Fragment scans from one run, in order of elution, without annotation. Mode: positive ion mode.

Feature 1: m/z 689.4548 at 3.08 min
++++, above 50% of base peak: [185.117]
+++, 20-50%: [107.084 / 125.094 / 265.180 / 461.323 / 671.456 / 672.446]
++, 5-20%: [163.145 / 313.274 / 335.221 / 419.283 / 525.239 / 653.431 / 654.430]

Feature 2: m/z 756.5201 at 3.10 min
++++, above 50% of base peak: [756.525]
++, 5-20%: [176.103 / 635.379 / 671.447 / 689.469]
+, below 5%: [125.093 / 153.090 / 163.155 / 408.296 / 477.322 / 690.452 / 708.428 / 752.269 / 752.695]

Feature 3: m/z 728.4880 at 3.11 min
++++, above 50% of base peak: [728.488]
++, 5-20%: [87.045 / 189.124 / 293.211 / 465.301 / 589.489 / 589.515 / 661.458]
+, below 5%: [447.305 / 451.315 / 497.406 / 581.107 / 662.411 / 725.091]

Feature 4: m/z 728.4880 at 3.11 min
++++, above 50% of base peak: [393.263 / 661.438 / 728.492]
+++, 20-50%: [87.042 / 117.089 / 251.154 / 342.356 / 353.229 / 375.239 / 589.506 / 590.506 / 662.428 / 679.413 / 693.464]

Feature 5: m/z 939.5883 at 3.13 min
++++, above 50% of base peak: [939.598]
+, below 5%: [549.470 / 724.422 / 737.848 / 758.334 / 935.145]

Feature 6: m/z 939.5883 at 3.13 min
++++, above 50% of base peak: [939.595]
+, below 5%: [112.987 / 687.431 / 905.431 / 934.216 / 935.527 / 937.526]

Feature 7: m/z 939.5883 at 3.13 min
++++, above 50% of base peak: [939.596]
++, 5-20%: [246.118 / 661.406]
+, below 5%: [368.359 / 654.091 / 678.402 / 687.332 / 687.611 / 739.465 / 754.567 / 813.641 / 935.775]

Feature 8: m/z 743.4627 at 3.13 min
++++, above 50% of base peak: [196.101 / 658.433 / 676.445]
+++, 20-50%: [101.092 / 111.058 / 398.373 / 408.299 / 416.355 / 471.309 / 516.331 / 576.411 / 577.509 / 659.434 / 677.457]

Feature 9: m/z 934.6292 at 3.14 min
++++, above 50% of base peak: [934.631]
+++, 20-50%: [731.442 / 749.418 / 917.612]
++, 5-20%: [471.220 / 581.239 / 635.488 / 694.373 / 778.991 / 815.089 / 878.539 / 918.598 / 920.496 / 930.964]

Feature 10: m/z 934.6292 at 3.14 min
++++, above 50% of base peak: [637.297 / 639.294 / 693.352 / 734.395 / 749.415 / 749.441 / 750.431 / 934.624]
+++, 20-50%: [163.113 / 617.425 / 751.346 / 788.497 / 789.323 / 806.508]

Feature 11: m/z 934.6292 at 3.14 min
++++, above 50% of base peak: [87.044 / 100.081 / 132.100 / 205.125 / 415.178 / 471.223 / 666.198 / 917.593]
+++, 20-50%: [89.057 / 527.296 / 563.238 / 583.346 / 637.283 / 787.451]

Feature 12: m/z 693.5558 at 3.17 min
++++, above 50% of base peak: [693.561]
++, 5-20%: [519.364 / 653.431]
+, below 5%: [87.041 / 327.155 / 419.727 / 435.235 / 436.234 / 501.359 / 502.346 / 570.974 / 653.469 / 654.437 / 677.376]

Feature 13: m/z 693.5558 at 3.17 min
++++, above 50% of base peak: [693.563]
+++, 20-50%: [119.086]
++, 5-20%: [385.292 / 386.301 / 436.241 / 437.237 / 653.440]
+, below 5%: [259.092 / 309.214 / 349.266 / 385.321 / 435.236 / 519.375 / 654.442]

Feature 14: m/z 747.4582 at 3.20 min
++++, above 50% of base peak: [747.468]
+, below 5%: [59.048]

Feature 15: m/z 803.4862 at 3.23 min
++++, above 50% of base peak: [803.491]
+, below 5%: [70.067 / 120.139 / 198.973 / 234.072 / 251.121 / 311.298 / 313.277 / 423.353 / 525.343 / 543.333 / 642.417 / 745.561 / 749.465]

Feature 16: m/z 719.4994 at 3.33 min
++++, above 50% of base peak: [435.234 / 719.506]
+++, 20-50%: [436.236]
++, 5-20%: [397.274]
+, below 5%: [63.004 / 95.084 / 347.281 / 398.276 / 432.882 / 435.303 / 437.231 / 453.243 / 659.462 / 685.590]

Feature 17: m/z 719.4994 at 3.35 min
++++, above 50% of base peak: [719.507]
++, 5-20%: [435.238]
+, below 5%: [436.232 / 436.252 / 453.250]

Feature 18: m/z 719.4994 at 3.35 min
++++, above 50% of base peak: [435.236]
+++, 20-50%: [436.242]
++, 5-20%: [397.276 / 453.251]
+, below 5%: [83.088 / 89.060 / 437.239 / 437.265 / 437.315 / 454.262]

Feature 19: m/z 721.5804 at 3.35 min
++++, above 50% of base peak: [436.235 / 547.383]
+++, 20-50%: [347.287 / 397.273 / 718.340]

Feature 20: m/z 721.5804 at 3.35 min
++++, above 50% of base peak: [397.270 / 397.284 / 436.234]
+++, 20-50%: [435.258 / 437.240]
++, 5-20%: [59.058 / 215.104 / 399.284 / 435.236 / 438.244 / 661.486 / 675.461 / 681.474 / 717.358]

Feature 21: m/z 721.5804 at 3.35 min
++++, above 50% of base peak: [397.270 / 436.231]
+++, 20-50%: [197.127 / 339.168 / 398.271 / 398.295 / 435.231 / 437.242]
++, 5-20%: [438.096 / 438.236 / 445.109 / 453.235 / 607.457 / 620.333]

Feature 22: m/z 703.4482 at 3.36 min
++++, above 50% of base peak: [703.450]
++, 5-20%: [703.508]
+, below 5%: [703.553 / 703.598 / 703.643 / 703.680 / 703.774]

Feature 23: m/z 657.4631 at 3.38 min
++++, above 50% of base peak: [657.468]
+, below 5%: [317.200 / 356.282 / 505.004 / 601.394 / 642.461]

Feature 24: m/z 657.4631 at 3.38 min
++++, above 50% of base peak: [657.468]
++, 5-20%: [317.172]
+, below 5%: [161.142 / 242.284 / 345.234 / 373.273 / 643.215 / 653.957]

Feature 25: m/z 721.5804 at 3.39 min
++++, above 50% of base peak: [721.579]
++, 5-20%: [397.279]
+, below 5%: [87.042 / 391.241 / 535.455 / 598.094 / 681.539 / 717.467 / 719.367 / 719.710]

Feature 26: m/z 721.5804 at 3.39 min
++++, above 50% of base peak: [721.581]
+++, 20-50%: [397.276]
++, 5-20%: [398.273]
+, below 5%: [59.063 / 60.080 / 119.085 / 347.305 / 408.303 / 437.236 / 477.384 / 639.409 / 679.458 / 682.476 / 703.394]

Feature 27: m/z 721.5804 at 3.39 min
++++, above 50% of base peak: [397.275 / 721.585]
+++, 20-50%: [119.087 / 398.277]
++, 5-20%: [59.062 / 86.102 / 95.010 / 134.073 / 162.140 / 203.127 / 348.294 / 396.283 / 399.269 / 401.339]

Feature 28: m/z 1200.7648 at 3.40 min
++++, above 50% of base peak: [1200.769]
+, below 5%: [87.044 / 159.137 / 219.177 / 221.082 / 232.152 / 281.048 / 297.250 / 323.692 / 355.067 / 428.362 / 617.613 / 922.624 / 1013.519]

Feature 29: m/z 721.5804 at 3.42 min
++++, above 50% of base peak: [397.273 / 721.590]
+++, 20-50%: [398.272]
++, 5-20%: [59.047 / 121.101 / 133.063 / 180.063 / 185.111 / 208.178 / 229.137 / 333.238 / 347.291 / 396.279 / 416.768]

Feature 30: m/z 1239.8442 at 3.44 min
++++, above 50% of base peak: [1239.859]
++, 5-20%: [490.936 / 955.594]
+, below 5%: [955.996 / 956.887 / 1063.629 / 1114.646 / 1178.177 / 1236.199 / 1236.624]

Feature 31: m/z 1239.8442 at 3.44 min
++++, above 50% of base peak: [1239.855]
++, 5-20%: [130.098 / 154.080 / 259.175 / 281.060 / 681.441 / 890.943 / 955.570 / 955.610 / 956.609]
+, below 5%: [378.994 / 567.163 / 1163.139 / 1175.741]

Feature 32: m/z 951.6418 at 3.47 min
++++, above 50% of base peak: [951.652]
++, 5-20%: [695.412]
+, below 5%: [87.045 / 317.181 / 417.224 / 633.442 / 652.500 / 696.412 / 883.756 / 949.218]

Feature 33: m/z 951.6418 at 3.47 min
++++, above 50% of base peak: [951.652]
+++, 20-50%: [695.413]
++, 5-20%: [696.417]
+, below 5%: [219.172 / 334.222 / 477.951 / 494.388 / 513.356 / 516.356 / 696.105 / 697.408 / 766.600 / 820.209 / 873.110]

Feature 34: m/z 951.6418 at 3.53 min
++++, above 50% of base peak: [207.240]
+++, 20-50%: [695.394 / 768.633 / 777.071]
++, 5-20%: [681.034 / 695.424 / 698.926 / 767.577 / 813.627 / 942.979 / 946.306 / 949.858]
+, below 5%: [886.849 / 948.302]

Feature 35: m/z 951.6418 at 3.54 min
++++, above 50% of base peak: [951.643]
+++, 20-50%: [307.250 / 682.497 / 695.408]
++, 5-20%: [181.122 / 203.126 / 261.160 / 295.976 / 343.156 / 680.497 / 766.619 / 767.616 / 796.638 / 838.477]

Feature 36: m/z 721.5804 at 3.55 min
++++, above 50% of base peak: [117.089 / 160.034 / 398.267]
+++, 20-50%: [190.959 / 347.289 / 348.060 / 397.264 / 397.282 / 675.453]

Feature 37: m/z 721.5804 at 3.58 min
++++, above 50% of base peak: [243.938 / 397.283 / 639.459 / 689.545 / 700.976]
+++, 20-50%: [102.127 / 437.242 / 477.429 / 554.902 / 685.436 / 718.589]

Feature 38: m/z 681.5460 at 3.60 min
++++, above 50% of base peak: [681.555]
+, below 5%: [71.089 / 95.043 / 111.117 / 119.082 / 267.261 / 342.317 / 343.309 / 352.898 / 399.298 / 400.300 / 401.306 / 431.148 / 435.343]

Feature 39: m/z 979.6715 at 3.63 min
++++, above 50% of base peak: [979.682]
++, 5-20%: [695.408]
+, below 5%: [696.421 / 697.402 / 713.452 / 871.201 / 973.596]

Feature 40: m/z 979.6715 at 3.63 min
++++, above 50% of base peak: [695.411]
+++, 20-50%: [696.414]
++, 5-20%: [697.416 / 979.676]
+, below 5%: [101.059 / 219.171 / 251.166 / 281.048 / 321.283 / 698.413 / 698.447 / 711.405 / 713.428 / 714.431]

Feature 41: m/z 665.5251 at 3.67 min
++++, above 50% of base peak: [665.533]
+, below 5%: [609.400]

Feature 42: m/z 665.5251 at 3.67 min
++++, above 50% of base peak: [665.531]
+, below 5%: [179.074 / 297.270 / 344.226 / 382.241 / 497.274 / 553.332 / 554.333 / 609.393 / 637.543]

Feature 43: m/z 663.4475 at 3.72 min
++++, above 50% of base peak: [495.268]
+++, 20-50%: [57.069 / 439.204 / 496.270]
++, 5-20%: [327.075 / 383.145 / 440.213 / 551.326 / 552.329]
+, below 5%: [58.074 / 384.139 / 441.207 / 497.271 / 607.406]

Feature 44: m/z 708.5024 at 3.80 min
++++, above 50% of base peak: [708.512]
+++, 20-50%: [663.454]
++, 5-20%: [495.261 / 607.383 / 664.457 / 665.442]
+, below 5%: [385.142 / 437.314 / 552.324 / 553.338 / 608.389 / 665.477 / 666.451 / 673.834]

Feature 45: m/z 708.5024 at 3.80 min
++++, above 50% of base peak: [607.387 / 663.456 / 664.456]
+++, 20-50%: [608.390 / 665.457 / 708.499]
++, 5-20%: [83.087 / 299.296 / 495.249 / 551.323 / 666.450]
+, below 5%: [439.204 / 665.807 / 666.484]

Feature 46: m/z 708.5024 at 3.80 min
++++, above 50% of base peak: [439.203 / 495.267 / 496.273]
+++, 20-50%: [57.070 / 551.326 / 552.327 / 608.404]
++, 5-20%: [327.072 / 383.153 / 384.137 / 497.268 / 555.335 / 607.385 / 607.407]

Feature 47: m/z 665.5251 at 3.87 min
++++, above 50% of base peak: [665.529]
++, 5-20%: [553.324 / 554.333 / 609.395]
+, below 5%: [87.045 / 175.135 / 221.091 / 328.075 / 547.290 / 552.343 / 608.393 / 610.392 / 610.426 / 661.808]

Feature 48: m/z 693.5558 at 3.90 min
++++, above 50% of base peak: [693.563]
+, below 5%: [379.313 / 530.880 / 690.409 / 691.488]

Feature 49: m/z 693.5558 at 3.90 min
++++, above 50% of base peak: [693.565]
+, below 5%: [88.048 / 152.859 / 253.296 / 282.052 / 311.297 / 647.564 / 676.282]

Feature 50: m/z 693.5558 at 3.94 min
++++, above 50% of base peak: [693.565]
+, below 5%: [102.130 / 634.066 / 670.482]

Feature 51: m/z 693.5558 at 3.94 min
++++, above 50% of base peak: [693.564]
+, below 5%: [81.029 / 102.125 / 145.090 / 377.306 / 392.359 / 660.287 / 673.250]

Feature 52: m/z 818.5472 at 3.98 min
++++, above 50% of base peak: [818.552]
+++, 20-50%: [575.499]
+, below 5%: [59.061 / 69.066 / 107.080 / 137.127 / 376.199 / 575.769 / 576.521 / 577.504 / 578.495 / 800.534]

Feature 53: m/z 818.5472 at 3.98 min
++++, above 50% of base peak: [575.500]
+++, 20-50%: [576.510 / 818.557]
++, 5-20%: [57.071 / 577.509]
+, below 5%: [121.098 / 135.117 / 137.138 / 238.229 / 265.251 / 291.203 / 311.251 / 414.222 / 582.353]

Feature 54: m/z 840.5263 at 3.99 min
++++, above 50% of base peak: [840.535]
+++, 20-50%: [266.040]
+, below 5%: [55.058 / 168.067 / 248.029 / 267.037 / 579.209 / 735.305 / 751.812 / 835.367 / 835.420]

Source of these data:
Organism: Antarctic bacteria
Acquired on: Agilent QTOF
Study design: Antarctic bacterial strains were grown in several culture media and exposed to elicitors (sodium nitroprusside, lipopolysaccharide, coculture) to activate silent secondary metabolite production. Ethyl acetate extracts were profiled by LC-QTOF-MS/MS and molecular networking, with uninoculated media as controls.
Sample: medium: CGA; treatment: sodium nitroprusside (SNP)
Study: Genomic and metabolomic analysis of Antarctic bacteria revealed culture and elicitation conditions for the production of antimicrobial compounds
